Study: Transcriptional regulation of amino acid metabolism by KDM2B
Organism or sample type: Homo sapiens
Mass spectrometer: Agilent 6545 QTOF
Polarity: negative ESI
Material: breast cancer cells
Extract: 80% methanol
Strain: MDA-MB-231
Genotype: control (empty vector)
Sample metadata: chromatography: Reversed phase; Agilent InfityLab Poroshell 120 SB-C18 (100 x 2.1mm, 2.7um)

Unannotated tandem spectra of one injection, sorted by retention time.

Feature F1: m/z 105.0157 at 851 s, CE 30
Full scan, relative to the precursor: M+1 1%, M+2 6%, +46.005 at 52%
mz | 52.8865 | 81.7577 | 105.0161
I(rel) | 775 | 999 | 817

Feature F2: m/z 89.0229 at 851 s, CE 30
mz | 51.2702 | 51.9616 | 53.0973 | 59.4593 | 71.7152 | 82.7840 | 89.0227
I(rel) | 53 | 57 | 53 | 50 | 68 | 62 | 999

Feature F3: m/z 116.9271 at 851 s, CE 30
mz | 61.9313 | 73.0279 | 99.9245 | 116.9277
I(rel) | 19 | 52 | 159 | 999

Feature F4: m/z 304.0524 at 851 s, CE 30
mz | 129.0202 | 130.0156 | 131.0112 | 142.9006 | 144.0318 | 154.9919 | 172.0301 | 173.0274 | 174.0226 | 175.0198 | 181.0089 | 192.9879 | 201.0137 | 216.9880 | 220.9836 | 224.9945 | 236.9975 | 243.0314 | 244.9828 | 254.9871 | 260.0471 | 261.0403 | 264.9871 | 282.9832 | 283.9837 | 284.9941 | 286.0416 | 287.0398
I(rel) | 90 | 156 | 85 | 48 | 50 | 105 | 127 | 958 | 999 | 210 | 60 | 51 | 73 | 123 | 95 | 52 | 52 | 127 | 242 | 77 | 91 | 274 | 232 | 122 | 49 | 156 | 593 | 745

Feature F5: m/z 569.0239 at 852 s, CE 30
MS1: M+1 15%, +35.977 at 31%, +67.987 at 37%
mz | 72.9912 | 112.9840 | 124.1042 | 142.1791 | 176.1829 | 241.2339 | 274.1172 | 314.9903 | 338.9904 | 364.9803 | 378.9823 | 382.9957 | 384.9925 | 402.9754 | 404.9932 | 408.9805 | 425.0008 | 428.9841 | 445.0016 | 448.9815 | 468.9908 | 491.8344 | 504.4778
I(rel) | 90 | 121 | 95 | 92 | 95 | 87 | 90 | 107 | 113 | 807 | 173 | 104 | 999 | 104 | 738 | 116 | 364 | 158 | 90 | 194 | 148 | 102 | 104

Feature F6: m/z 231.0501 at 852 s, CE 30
mz | 72.0546 | 86.0087 | 87.0054 | 99.9249 | 115.9185 | 116.9265 | 143.9515 | 144.9212 | 170.9862 | 184.8764 | 185.8747 | 187.8713 | 190.9920 | 194.9119 | 196.1333 | 202.8869 | 210.9998 | 231.0489
I(rel) | 18 | 55 | 37 | 88 | 63 | 37 | 29 | 44 | 29 | 40 | 33 | 28 | 80 | 20 | 19 | 88 | 100 | 999

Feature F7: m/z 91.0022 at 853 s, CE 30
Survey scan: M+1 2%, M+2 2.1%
mz | 56.6150 | 66.8907 | 71.0636
I(rel) | 412 | 443 | 999

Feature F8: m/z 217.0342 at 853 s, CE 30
mz | 86.0087 | 87.0052 | 99.9246 | 131.0126 | 133.0108 | 144.0318 | 152.9963 | 171.0310 | 172.0259 | 197.0011 | 199.0228 | 200.0194 | 217.0335
I(rel) | 64 | 49 | 10 | 5 | 7 | 24 | 7 | 29 | 69 | 11 | 17 | 30 | 999

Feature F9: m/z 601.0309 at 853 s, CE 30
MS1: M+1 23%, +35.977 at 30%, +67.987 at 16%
mz | 64.9860 | 119.1055 | 146.9867 | 154.9919 | 279.0114 | 376.9822 | 387.0082 | 390.9814 | 396.9864 | 416.9957 | 437.0084 | 480.9884 | 537.4698
I(rel) | 95 | 100 | 130 | 96 | 114 | 627 | 111 | 211 | 900 | 999 | 328 | 167 | 112

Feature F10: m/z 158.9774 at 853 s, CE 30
mz | 68.9939 | 70.9971 | 86.9923 | 92.9941 | 97.0647 | 102.9871 | 114.9879 | 115.9185 | 116.9265 | 130.0158 | 131.0127 | 131.9823 | 144.9974 | 149.0224
I(rel) | 29 | 29 | 45 | 45 | 44 | 159 | 164 | 23 | 40 | 435 | 999 | 60 | 31 | 23

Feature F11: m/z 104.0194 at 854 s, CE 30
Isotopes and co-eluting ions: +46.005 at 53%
mz | 58.0720 | 66.0788 | 70.9121
I(rel) | 313 | 295 | 999

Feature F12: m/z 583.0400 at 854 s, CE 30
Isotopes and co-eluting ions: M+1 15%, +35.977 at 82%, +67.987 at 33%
mz | 322.9924 | 349.0046 | 352.9838 | 358.9905 | 378.9958 | 399.0089 | 419.0229 | 438.9908 | 475.7388 | 502.9872
I(rel) | 130 | 159 | 278 | 769 | 999 | 671 | 194 | 173 | 129 | 145

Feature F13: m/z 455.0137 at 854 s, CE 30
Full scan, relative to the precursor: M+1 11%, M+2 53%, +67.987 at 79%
mz | 68.9939 | 72.8748 | 83.1086 | 86.9185 | 112.9840 | 192.9879 | 204.9886 | 220.9836 | 242.9883 | 278.9805 | 290.9850 | 304.9853 | 310.9917 | 316.9826 | 326.9878 | 328.9798 | 331.0005 | 334.9949 | 346.9911 | 348.9860 | 354.9863 | 366.9998 | 374.9834 | 394.9818 | 408.2832 | 414.9871 | 434.9878
I(rel) | 110 | 124 | 123 | 124 | 186 | 130 | 145 | 145 | 112 | 143 | 718 | 277 | 999 | 126 | 138 | 650 | 711 | 129 | 198 | 172 | 344 | 144 | 721 | 584 | 144 | 831 | 456

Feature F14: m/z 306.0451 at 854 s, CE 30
mz | 71.0125 | 130.0156 | 131.0126 | 148.1582 | 154.9919 | 173.0278 | 174.0227 | 175.0198 | 192.0353 | 216.9880 | 218.0316 | 219.0274 | 220.9836 | 243.0314 | 244.0264 | 245.0237 | 247.0000 | 261.0403 | 262.0397 | 263.0359 | 264.9890 | 265.9942 | 266.9842 | 284.9940 | 287.0406 | 288.0347 | 289.0292 | 306.0439
I(rel) | 44 | 141 | 176 | 25 | 26 | 99 | 963 | 999 | 22 | 41 | 50 | 23 | 21 | 38 | 156 | 55 | 22 | 42 | 194 | 63 | 58 | 36 | 240 | 41 | 181 | 663 | 274 | 27

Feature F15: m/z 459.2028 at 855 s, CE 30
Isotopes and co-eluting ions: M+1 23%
mz | 56.0822 | 72.0871 | 93.1065 | 181.8038 | 185.9854 | 196.9827 | 310.9311 | 330.9836 | 354.9762 | 358.9912 | 371.4003 | 378.9893 | 398.9923 | 418.9823 | 438.9820
I(rel) | 144 | 238 | 159 | 180 | 202 | 148 | 180 | 182 | 999 | 341 | 191 | 545 | 515 | 337 | 192

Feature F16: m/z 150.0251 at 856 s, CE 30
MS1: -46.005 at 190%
mz | 92.9269 | 94.9247 | 104.0189 | 105.0162 | 106.9555 | 122.9504 | 130.0158 | 131.0125
I(rel) | 36 | 47 | 551 | 999 | 21 | 35 | 90 | 144

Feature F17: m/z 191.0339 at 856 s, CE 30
mz | 87.9240 | 102.9475 | 103.9183 | 146.9377
I(rel) | 51 | 999 | 45 | 364

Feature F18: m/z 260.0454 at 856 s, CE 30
mz | 128.0239 | 129.0201 | 130.0156 | 131.0126 | 146.9377 | 154.9919 | 174.9973 | 216.0388 | 217.0333 | 218.0314 | 242.0348 | 243.0312 | 260.0465
I(rel) | 44 | 578 | 999 | 269 | 26 | 26 | 24 | 93 | 266 | 105 | 63 | 123 | 70

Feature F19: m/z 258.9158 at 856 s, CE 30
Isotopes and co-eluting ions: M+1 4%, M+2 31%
mz | 59.0122 | 71.9184 | 99.1335 | 102.9475 | 128.0238 | 129.0201 | 130.0157 | 131.0126 | 145.9409 | 146.9377 | 154.9920 | 170.9883 | 174.9979 | 190.9269 | 192.9879 | 195.0048 | 198.9989 | 215.0426 | 216.0359 | 217.0334 | 218.9875 | 227.1677 | 230.9856 | 238.9929 | 241.0385 | 242.0357
I(rel) | 53 | 49 | 25 | 352 | 202 | 893 | 778 | 70 | 47 | 999 | 163 | 28 | 278 | 47 | 81 | 62 | 34 | 29 | 255 | 160 | 64 | 29 | 55 | 104 | 45 | 129

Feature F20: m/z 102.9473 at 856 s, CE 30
mz | 56.2843 | 59.0126 | 87.9240 | 88.8914
I(rel) | 378 | 439 | 999 | 440

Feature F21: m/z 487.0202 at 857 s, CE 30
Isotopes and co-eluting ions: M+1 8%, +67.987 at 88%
mz | 56.9359 | 112.9851 | 180.9881 | 236.9975 | 266.9845 | 272.9971 | 302.9845 | 316.9826 | 322.9918 | 336.9927 | 338.9964 | 340.9824 | 341.9819 | 342.9985 | 363.0052 | 366.9798 | 376.9888 | 378.9893 | 382.9744 | 386.9938 | 406.9874 | 426.9937 | 446.9939 | 466.9934
I(rel) | 62 | 109 | 78 | 72 | 131 | 78 | 245 | 231 | 999 | 86 | 106 | 251 | 73 | 482 | 203 | 187 | 107 | 87 | 76 | 281 | 238 | 231 | 149 | 226

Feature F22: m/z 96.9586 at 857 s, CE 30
mz | 78.9576 | 79.9559 | 96.9586
I(rel) | 806 | 46 | 999

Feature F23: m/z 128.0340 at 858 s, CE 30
mz | 65.0869 | 84.9778 | 102.9623 | 128.0335
I(rel) | 205 | 209 | 219 | 999

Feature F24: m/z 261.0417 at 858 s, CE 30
mz | 129.0201 | 130.0156 | 131.0126 | 216.0365 | 217.0335 | 218.0317 | 219.0275 | 243.0316 | 244.0267 | 261.0404
I(rel) | 257 | 999 | 599 | 20 | 177 | 239 | 32 | 109 | 96 | 98

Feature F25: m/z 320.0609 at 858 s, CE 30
mz | 67.9854 | 130.0156 | 131.0126 | 146.9377 | 174.0225 | 175.0198 | 182.9884 | 188.0394 | 189.0344 | 204.9886 | 214.9948 | 216.9880 | 218.9875 | 232.9830 | 236.9940 | 252.9869 | 254.9871 | 260.9964 | 276.0557 | 278.9849 | 279.9865 | 281.0024 | 288.0346 | 290.9875 | 298.9925 | 301.0529 | 302.0510 | 303.0445
I(rel) | 147 | 333 | 309 | 250 | 856 | 999 | 135 | 595 | 521 | 312 | 316 | 179 | 168 | 240 | 167 | 164 | 449 | 145 | 204 | 363 | 145 | 224 | 324 | 155 | 382 | 286 | 724 | 264

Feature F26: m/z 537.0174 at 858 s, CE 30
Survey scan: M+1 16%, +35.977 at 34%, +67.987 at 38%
mz | 224.8793 | 242.9883 | 352.9826 | 353.9861 | 358.8106 | 366.9798 | 372.9868 | 392.9906 | 413.0031 | 436.9911 | 456.9826 | 477.0011
I(rel) | 81 | 106 | 758 | 80 | 93 | 107 | 999 | 495 | 185 | 156 | 106 | 84

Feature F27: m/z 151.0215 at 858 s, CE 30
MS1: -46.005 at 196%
mz | 92.9278 | 94.9256 | 104.0189 | 105.0161 | 130.0156 | 131.0128
I(rel) | 43 | 37 | 144 | 999 | 28 | 98

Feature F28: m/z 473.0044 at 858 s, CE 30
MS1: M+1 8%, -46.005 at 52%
mz | 298.9925 | 306.9804 | 308.9952 | 316.9826 | 324.9893 | 326.9878 | 328.9812 | 346.9911 | 348.9900 | 352.9838 | 364.9809 | 366.9798 | 368.9952 | 372.9872 | 386.9865 | 392.9836 | 393.9828 | 412.9778 | 431.9915 | 432.9972 | 452.9801
I(rel) | 103 | 140 | 93 | 87 | 88 | 124 | 999 | 151 | 748 | 302 | 161 | 178 | 115 | 314 | 93 | 359 | 81 | 378 | 83 | 365 | 371

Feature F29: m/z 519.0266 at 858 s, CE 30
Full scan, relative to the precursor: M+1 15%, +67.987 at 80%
mz | 62.0786 | 66.9691 | 97.1237 | 208.9852 | 256.8042 | 314.9850 | 328.9823 | 334.9952 | 348.9922 | 350.9920 | 352.9838 | 354.9986 | 375.0041 | 378.9823 | 394.9711 | 398.9923 | 418.9904 | 426.8264 | 438.9908 | 478.9935
I(rel) | 103 | 103 | 96 | 122 | 118 | 263 | 288 | 999 | 157 | 109 | 146 | 827 | 465 | 137 | 200 | 192 | 105 | 129 | 215 | 134

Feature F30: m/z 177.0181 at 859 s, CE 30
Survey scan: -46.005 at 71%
mz | 60.9976 | 92.9942 | 99.9246 | 103.9183 | 113.0001 | 118.8986 | 130.0156 | 131.0121 | 132.0109 | 132.9585 | 141.8661 | 146.9596 | 147.9634 | 148.9655 | 156.9913 | 177.0177
I(rel) | 70 | 972 | 127 | 174 | 999 | 128 | 158 | 359 | 486 | 84 | 88 | 107 | 130 | 101 | 100 | 339
